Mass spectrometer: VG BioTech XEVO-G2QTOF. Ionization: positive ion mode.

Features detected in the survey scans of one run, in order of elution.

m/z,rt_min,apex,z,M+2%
1253.539,11.49,5.8e2,1,-
693.233,11.49,3.5e2,1,-
638.274,11.49,5.4e2,-,-
671.274,11.49,4.5e2,-,-
1216.581,11.49,3.3e2,-,-
623.280,11.49,8.5e2,1,-
1215.608,11.49,5.1e2,-,-
1253.560,11.49,4.8e2,1,-
655.290,11.49,7.4e2,-,-
651.281,11.49,5.6e2,-,-
1212.571,11.49,4.0e2,-,-
621.271,11.50,4.2e2,-,-
124.087,11.50,3.5e2,-,-
1252.577,11.50,3.4e2,-,-
655.267,11.50,6.8e2,-,-
101.071,11.50,4.1e2,-,-
170.096,11.50,3.4e2,-,-
407.304,11.50,5.3e2,-,-
648.257,11.50,4.4e2,-,-
622.293,11.50,3.7e2,-,-
622.266,11.50,3.5e2,-,-
610.295,11.51,6.0e2,-,-
361.236,11.51,9.3e2,-,-
102.131,11.51,3.5e2,-,-
575.393,11.51,3.4e2,-,-
554.468,11.52,3.3e2,-,-
280.097,11.52,3.7e2,-,-
285.301,11.53,6.9e2,-,-
487.339,11.53,5.4e2,-,-
443.312,11.53,4.7e2,-,-
102.131,11.53,3.8e2,-,-
85.077,11.53,4.5e2,-,-
85.076,11.53,5.4e2,-,-
400.195,11.54,7.6e2,-,-
450.414,11.54,6.8e2,-,-
407.292,11.54,6.2e2,-,-
361.237,11.54,9.2e2,1,-
338.340,11.54,4.2e2,-,-
259.169,11.55,5.8e2,-,-
399.288,11.55,4.3e2,-,-
85.079,11.55,3.5e2,-,-
401.193,11.55,4.1e2,-,-
400.189,11.55,3.4e2,-,-
85.076,11.56,4.3e2,-,-
400.200,11.56,6.7e2,-,-
407.300,11.56,8.7e2,-,-
319.293,11.57,5.7e2,-,-
310.317,11.57,3.3e2,-,-
171.150,11.57,5.0e2,-,-
338.343,11.57,4.6e2,-,-
632.547,11.58,4.0e2,-,-
625.449,11.58,6.2e2,-,-
284.297,11.58,5.3e2,-,-
259.170,11.59,5.7e2,-,-
362.240,11.59,3.4e2,-,-
606.303,11.59,3.3e2,-,-
407.293,11.60,7.1e2,-,-
608.300,11.60,5.9e2,-,-
196.065,11.61,4.1e2,-,-
391.287,11.61,5.8e2,-,-
400.197,11.62,9.2e2,-,-
196.059,11.62,3.2e2,-,-
625.441,11.62,6.7e2,-,-
167.033,11.63,4.5e2,-,-
401.190,11.63,3.9e2,-,-
607.297,11.63,8.6e2,-,-
625.456,11.63,4.4e2,-,-
338.342,11.63,3.3e2,-,-
149.023,11.63,7.8e2,-,-
102.128,11.63,7.2e2,-,-
400.193,11.63,7.0e2,-,-
407.292,11.64,5.6e2,-,-
101.073,11.64,3.5e2,-,-
279.162,11.64,3.8e2,-,-
430.242,11.64,5.3e2,-,-
606.278,11.64,4.0e2,-,-
401.198,11.64,3.6e2,-,-
85.076,11.65,5.9e2,-,-
941.609,11.65,5.2e2,-,-
101.071,11.65,3.7e2,-,-
259.170,11.65,6.1e2,-,-
196.064,11.65,5.4e2,-,-
854.578,11.65,4.1e2,-,-
854.594,11.66,3.8e2,-,-
832.639,11.66,3.3e2,-,-
607.291,11.66,6.5e2,-,-
941.624,11.67,4.4e2,-,-
85.076,11.67,4.2e2,-,-
854.566,11.67,7.1e2,1,-
383.223,11.67,3.6e2,-,-
897.564,11.67,5.3e2,-,-
941.609,11.68,5.0e2,-,-
407.307,11.68,4.5e2,-,-
606.291,11.68,3.4e2,-,-
608.288,11.68,3.5e2,-,-
809.527,11.68,5.7e2,-,-
171.148,11.68,4.0e2,-,-
832.626,11.68,3.6e2,-,-
721.477,11.69,4.7e2,-,-
338.343,11.69,4.0e2,-,-
897.583,11.69,5.9e2,-,-
766.530,11.69,4.1e2,-,-
400.197,11.70,7.0e2,-,-
102.126,11.70,3.9e2,-,-
401.201,11.70,3.6e2,-,-
677.454,11.70,5.5e2,-,-
700.559,11.70,4.3e2,-,-
585.462,11.71,8.6e2,-,-
144.986,11.71,4.5e2,-,-
759.397,11.71,3.3e2,-,-
677.466,11.71,7.0e2,-,-
722.490,11.71,5.4e2,-,-
792.546,11.71,6.6e2,-,-
769.495,11.71,3.9e2,-,-
85.075,11.71,3.5e2,-,-
608.297,11.71,3.4e2,-,-
589.402,11.71,3.5e2,-,-
741.361,11.71,3.4e2,-,-
501.360,11.72,3.5e2,-,-
766.538,11.72,5.8e2,1,-
769.473,11.72,4.0e2,-,-
721.488,11.72,8.9e2,-,-
407.292,11.72,4.1e2,-,-
788.489,11.72,3.5e2,-,-
781.381,11.72,3.4e2,-,-
723.143,11.72,3.3e2,-,-
633.434,11.72,6.8e2,-,-
760.436,11.72,5.3e2,-,-
738.485,11.72,4.7e2,-,-
680.355,11.72,3.8e2,-,-
720.366,11.72,3.4e2,1,-
766.521,11.72,9.0e2,-,-
738.475,11.72,4.2e2,-,-
656.529,11.73,5.5e2,-,-
612.504,11.73,3.6e2,-,-
586.446,11.73,9.1e2,-,-
259.168,11.73,4.5e2,-,-
568.443,11.73,3.2e2,-,-
679.346,11.73,9.2e2,-,-
741.349,11.73,5.8e2,-,-
720.393,11.73,5.3e2,-,-
766.504,11.73,4.9e2,-,-
809.522,11.73,3.6e2,-,-
552.476,11.73,3.3e2,-,-
407.302,11.73,7.0e2,-,-
335.259,11.73,4.7e2,-,-
677.459,11.73,4.5e2,-,-
834.573,11.73,4.1e2,-,-
698.456,11.73,3.5e2,-,-
88.076,11.73,3.4e2,-,-
581.421,11.74,7.3e2,-,-
633.425,11.74,5.6e2,-,-
684.206,11.74,4.1e2,1,48
196.066,11.74,3.4e2,-,-
766.535,11.74,7.5e2,-,-
400.197,11.74,4.9e2,-,-
760.402,11.74,4.8e2,-,-
695.350,11.74,3.4e2,-,-
769.490,11.74,5.4e2,-,-
720.383,11.74,4.6e2,1,-
680.347,11.74,4.4e2,-,-
788.473,11.74,4.2e2,-,-
457.326,11.74,3.3e2,-,-
501.357,11.75,5.3e2,-,-
171.150,11.75,3.7e2,-,-
589.419,11.75,3.7e2,-,-
821.412,11.75,3.6e2,-,-
809.552,11.75,3.5e2,-,-
761.404,11.75,3.3e2,-,-
588.515,11.75,3.8e2,-,-
464.432,11.75,7.5e2,-,-
508.460,11.75,4.9e2,-,-
545.381,11.75,4.4e2,-,-
85.076,11.75,5.4e2,-,-
101.070,11.75,3.5e2,-,-
501.369,11.76,4.5e2,-,-
419.374,11.76,3.9e2,-,-
457.334,11.76,5.2e2,-,-
146.980,11.76,4.6e2,-,-
420.410,11.76,3.7e2,-,-
196.066,11.76,5.9e2,-,-
420.403,11.76,5.1e2,-,-
581.405,11.77,4.6e2,-,-
586.452,11.77,3.6e2,-,-
607.296,11.78,3.7e2,-,-
338.341,11.78,3.9e2,-,-
259.167,11.78,4.7e2,-,-
400.195,11.79,6.3e2,-,-
85.078,11.79,3.8e2,-,-
499.335,11.80,3.5e2,-,-
101.072,11.80,4.1e2,-,-
499.342,11.81,5.1e2,1,-
400.189,11.81,3.7e2,-,-
170.094,11.82,3.5e2,-,-
259.170,11.82,8.3e2,-,-
407.297,11.82,6.6e2,-,-
506.443,11.82,4.2e2,-,-
543.368,11.82,3.8e2,-,-
279.102,11.82,4.6e2,-,-
455.309,11.82,3.2e2,-,-
